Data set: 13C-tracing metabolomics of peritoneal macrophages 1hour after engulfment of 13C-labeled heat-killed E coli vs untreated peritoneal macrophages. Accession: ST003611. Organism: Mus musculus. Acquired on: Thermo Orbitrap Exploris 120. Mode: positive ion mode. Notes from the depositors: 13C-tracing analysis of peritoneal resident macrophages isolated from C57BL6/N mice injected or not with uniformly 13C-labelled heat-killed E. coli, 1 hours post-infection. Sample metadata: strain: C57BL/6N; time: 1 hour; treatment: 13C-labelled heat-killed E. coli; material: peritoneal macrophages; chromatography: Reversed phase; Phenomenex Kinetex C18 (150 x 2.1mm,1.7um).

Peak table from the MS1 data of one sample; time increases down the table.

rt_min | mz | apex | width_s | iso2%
4.15 | 212.974 | 7.0e4 | 3 | -
4.15 | 87.004 | 1.3e6 | 7 | -
4.15 | 100.014 | 3.6e5 | 7 | -
4.15 | 97.969 | 1.5e5 | 5 | -
4.15 | 313.929 | 6.5e4 | 3 | -
4.16 | 172.996 | 1.5e5 | 9 | -
4.16 | 160.966 | 1.0e5 | 5 | -
4.16 | 77.500 | 9.4e4 | 3 | -
4.16 | 188.000 | 7.1e4 | 5 | -
4.16 | 96.961 | 1.8e5 | 6 | -
4.16 | 78.500 | 1.2e5 | 4 | -
4.17 | 162.998 | 2.1e5 | 32 | -
4.17 | 154.987 | 1.6e5 | 3 | -
4.17 | 91.009 | 1.0e5 | 2 | -
4.17 | 167.944 | 9.5e4 | 10 | -
4.17 | 163.491 | 9.0e4 | 4 | -
4.17 | 90.507 | 9.6e5 | 11 | -
4.17 | 113.518 | 7.9e4 | 4 | -
4.17 | 220.936 | 7.2e4 | 2 | -
4.17 | 88.076 | 7.0e4 | 1 | -
4.18 | 143.959 | 1.8e5 | 2 | -
4.18 | 117.025 | 6.9e4 | 2 | -
4.18 | 98.016 | 2.7e5 | 1 | -
4.18 | 108.015 | 7.8e4 | 8 | -
4.19 | 188.458 | 1.6e5 | 6 | -
4.19 | 133.975 | 1.5e5 | 5 | -
4.19 | 331.916 | 7.5e4 | 6 | -
4.19 | 97.992 | 7.3e4 | 2 | -
4.19 | 175.977 | 6.8e4 | 17 | -
4.19 | 91.505 | 4.0e5 | 16 | -
4.19 | 149.956 | 1.7e5 | 4 | -
4.19 | 119.517 | 8.8e4 | 4 | -
4.19 | 211.941 | 3.1e5 | 25 | -
4.19 | 69.994 | 7.8e4 | 6 | -
4.19 | 295.871 | 6.9e4 | 14 | -
4.20 | 236.957 | 9.4e4 | 19 | -
4.20 | 156.994 | 7.4e4 | 5 | -
4.20 | 279.232 | 6.7e4 | 7 | -
4.20 | 100.014 | 2.8e5 | 2 | -
4.20 | 111.023 | 1.6e5 | 5 | -
4.20 | 117.982 | 1.3e5 | 15 | -
4.20 | 115.017 | 1.2e5 | 3 | -
4.20 | 99.015 | 1.2e5 | 7 | -
4.20 | 79.018 | 1.1e5 | 2 | -
4.20 | 168.999 | 7.9e4 | 13 | -
4.20 | 154.486 | 6.7e4 | 2 | -
4.21 | 190.988 | 1.1e5 | 15 | -
4.21 | 288.892 | 9.7e4 | 7 | -
4.21 | 145.930 | 7.0e4 | 2 | -
4.21 | 158.966 | 8.8e4 | 3 | -
4.22 | 143.959 | 1.4e5 | 2 | -
4.22 | 238.420 | 8.1e4 | 3 | -
4.22 | 212.974 | 7.6e4 | 2 | -
4.22 | 119.957 | 6.6e4 | 2 | -
4.22 | 98.015 | 9.9e5 | 1 | -
4.22 | 89.011 | 1.3e5 | 2 | -
4.22 | 78.500 | 8.0e4 | 5 | -
4.23 | 158.966 | 8.3e4 | 2 | -
4.23 | 69.494 | 6.9e4 | 4 | -
4.23 | 281.876 | 6.8e4 | 15 | -
4.24 | 81.521 | 1.0e6 | 3 | -
4.24 | 111.522 | 6.1e5 | 1 | -
4.24 | 329.919 | 9.3e4 | 4 | -
4.24 | 172.990 | 7.6e4 | 3 | -
4.24 | 118.030 | 7.4e4 | 5 | -
4.24 | 143.959 | 1.7e5 | 2 | -
4.24 | 120.026 | 6.7e4 | 9 | -
4.25 | 68.993 | 1.3e6 | 4 | -
4.26 | 111.522 | 5.3e5 | 2 | -
4.26 | 109.524 | 2.5e5 | 7 | -
4.26 | 131.035 | 7.7e4 | 3 | -
4.27 | 112.520 | 2.2e5 | 2 | -
4.27 | 96.961 | 1.5e5 | 9 | -
4.27 | 163.940 | 8.7e4 | 6 | -
4.27 | 383.331 | 7.5e4 | 8 | -
4.27 | 143.959 | 1.3e5 | 2 | -
4.27 | 101.012 | 1.2e5 | 4 | -
4.27 | 100.040 | 6.5e4 | 2 | -
4.28 | 81.521 | 9.4e5 | 2 | -
4.28 | 182.981 | 1.1e5 | 2 | -
4.28 | 91.006 | 1.0e5 | 7 | -
4.28 | 94.546 | 9.9e4 | 10 | -
4.29 | 112.520 | 2.2e5 | 2 | -
4.29 | 82.022 | 8.9e4 | 13 | -
4.30 | 226.954 | 8.9e4 | 15 | -
4.30 | 456.168 | 6.6e4 | 8 | -
4.30 | 115.017 | 6.6e4 | 5 | -
4.31 | 73.532 | 1.9e5 | 3 | -
4.31 | 154.994 | 7.2e4 | 4 | -
4.31 | 111.522 | 5.5e5 | 5 | -
4.32 | 156.991 | 3.9e5 | 2 | -
4.32 | 99.015 | 7.2e4 | 2 | -
4.32 | 160.965 | 7.2e4 | 6 | -
4.32 | 81.521 | 8.1e5 | 1 | -
4.33 | 184.986 | 1.1e6 | 4 | -
4.33 | 179.493 | 6.7e4 | 5 | -
4.33 | 172.995 | 6.8e4 | 4 | -
4.33 | 68.993 | 1.2e6 | 2 | -
4.33 | 101.012 | 1.2e5 | 2 | -
4.33 | 182.980 | 9.5e4 | 6 | -
4.33 | 72.937 | 9.1e4 | 2 | -
4.33 | 149.988 | 7.4e4 | 6 | -
4.33 | 248.901 | 6.5e4 | 3 | -
4.34 | 87.506 | 7.8e4 | 2 | -
4.34 | 141.962 | 7.0e4 | 4 | -
4.35 | 98.014 | 8.6e5 | 1 | -
4.35 | 176.972 | 1.6e6 | 2 | -
4.35 | 156.991 | 3.7e5 | 3 | -
4.35 | 112.520 | 1.9e5 | 3 | -
4.35 | 133.975 | 1.2e5 | 8 | -
4.36 | 109.023 | 1.6e6 | 2 | -
4.36 | 68.993 | 1.1e6 | 1 | -
4.36 | 81.521 | 9.4e5 | 2 | -
4.36 | 143.959 | 1.1e5 | 6 | -
4.36 | 158.966 | 6.6e4 | 4 | -
4.36 | 100.014 | 3.3e5 | 10 | -
4.36 | 132.531 | 6.6e4 | 4 | -
4.37 | 184.985 | 9.7e5 | 1 | -
4.37 | 148.977 | 6.5e5 | 5 | -
4.37 | 101.012 | 9.2e4 | 2 | -
4.37 | 89.003 | 7.1e4 | 8 | -
4.38 | 102.034 | 1.2e6 | 7 | -
4.38 | 112.520 | 1.8e5 | 2 | -
4.38 | 175.942 | 7.3e4 | 6 | -
4.38 | 81.521 | 8.9e5 | 28 | -
4.38 | 273.097 | 6.7e4 | 5 | -
4.39 | 68.993 | 1.1e6 | 2 | -
4.39 | 90.507 | 7.4e5 | 6 | -
4.39 | 139.963 | 4.9e5 | 22 | -
4.39 | 97.969 | 7.5e4 | 3 | -
4.39 | 100.510 | 1.6e6 | 3 | -
4.39 | 110.523 | 6.7e4 | 5 | -
4.40 | 111.522 | 4.7e5 | 14 | -
4.41 | 100.014 | 2.7e5 | 3 | -
4.41 | 87.506 | 6.7e4 | 2 | -
4.41 | 179.493 | 6.4e4 | 4 | -
4.41 | 68.994 | 9.3e5 | 1 | -
4.41 | 112.520 | 1.4e5 | 3 | -
4.41 | 204.089 | 6.8e4 | 2 | -
4.42 | 98.016 | 1.8e5 | 5 | -
4.42 | 156.991 | 3.7e5 | 2 | -
4.42 | 78.500 | 9.0e4 | 9 | -
4.43 | 82.537 | 7.7e5 | 14 | -
4.43 | 91.028 | 1.8e5 | 16 | -
4.44 | 68.993 | 1.1e6 | 3 | -
4.45 | 143.959 | 1.3e5 | 1 | -
4.45 | 118.528 | 1.3e6 | 13 | -
4.45 | 101.012 | 1.2e5 | 6 | -
4.46 | 156.991 | 3.6e5 | 2 | -
4.46 | 90.009 | 1.5e6 | 9 | -
4.46 | 87.506 | 6.7e4 | 4 | -
4.47 | 68.993 | 9.7e5 | 7 | -
4.47 | 70.013 | 2.3e5 | 14 | -
4.47 | 112.518 | 7.7e4 | 3 | -
4.48 | 90.507 | 5.8e5 | 1 | -
4.48 | 143.959 | 1.4e5 | 5 | -
4.48 | 133.975 | 6.8e4 | 2 | -
4.48 | 119.029 | 1.3e5 | 3 | -
4.50 | 148.977 | 6.2e5 | 12 | -
4.51 | 184.986 | 9.1e5 | 5 | -
4.51 | 90.507 | 6.2e5 | 2 | -
4.51 | 105.520 | 1.1e5 | 5 | -
4.51 | 77.500 | 7.5e4 | 2 | -
4.51 | 87.506 | 6.8e4 | 2 | -
4.52 | 161.970 | 1.2e5 | 4 | -
4.52 | 133.975 | 8.1e4 | 5 | -
4.53 | 112.520 | 1.1e5 | 2 | -
4.53 | 101.012 | 8.9e4 | 3 | -
4.53 | 182.990 | 8.7e4 | 6 | -
4.54 | 109.023 | 8.2e5 | 2 | -
4.54 | 91.028 | 1.7e5 | 6 | -
4.54 | 88.004 | 7.6e4 | 6 | -
4.54 | 156.991 | 2.5e5 | 2 | -
4.54 | 78.500 | 6.6e4 | 2 | -
4.55 | 119.029 | 1.3e5 | 2 | -
4.55 | 109.023 | 8.6e5 | 6 | -
4.55 | 90.507 | 6.3e5 | 1 | -
4.55 | 161.970 | 1.6e5 | 4 | -
4.56 | 112.018 | 1.2e6 | 1 | -
4.56 | 73.532 | 1.6e5 | 3 | -
4.57 | 143.959 | 1.2e5 | 3 | -
4.57 | 101.012 | 9.7e4 | 4 | -
4.57 | 88.509 | 1.3e6 | 6 | -
4.58 | 115.964 | 3.2e5 | 4 | -
4.59 | 112.018 | 1.0e6 | 2 | -
4.59 | 90.507 | 5.8e5 | 2 | -
4.59 | 100.014 | 2.8e5 | 13 | -
4.60 | 112.520 | 1.2e5 | 9 | -
4.60 | 119.029 | 1.0e5 | 3 | -
4.60 | 68.993 | 7.5e5 | 2 | -
4.60 | 133.975 | 6.7e4 | 12 | -
4.61 | 184.986 | 8.4e5 | 4 | -
4.62 | 112.018 | 9.7e5 | 2 | -
4.62 | 90.507 | 5.9e5 | 4 | -
4.62 | 161.969 | 1.6e5 | 2 | -
4.62 | 181.996 | 1.1e5 | 8 | -
4.62 | 86.506 | 8.8e4 | 4 | -
4.62 | 99.015 | 6.6e4 | 4 | -
4.63 | 68.993 | 8.5e5 | 4 | -
4.64 | 87.506 | 9.9e4 | 5 | -
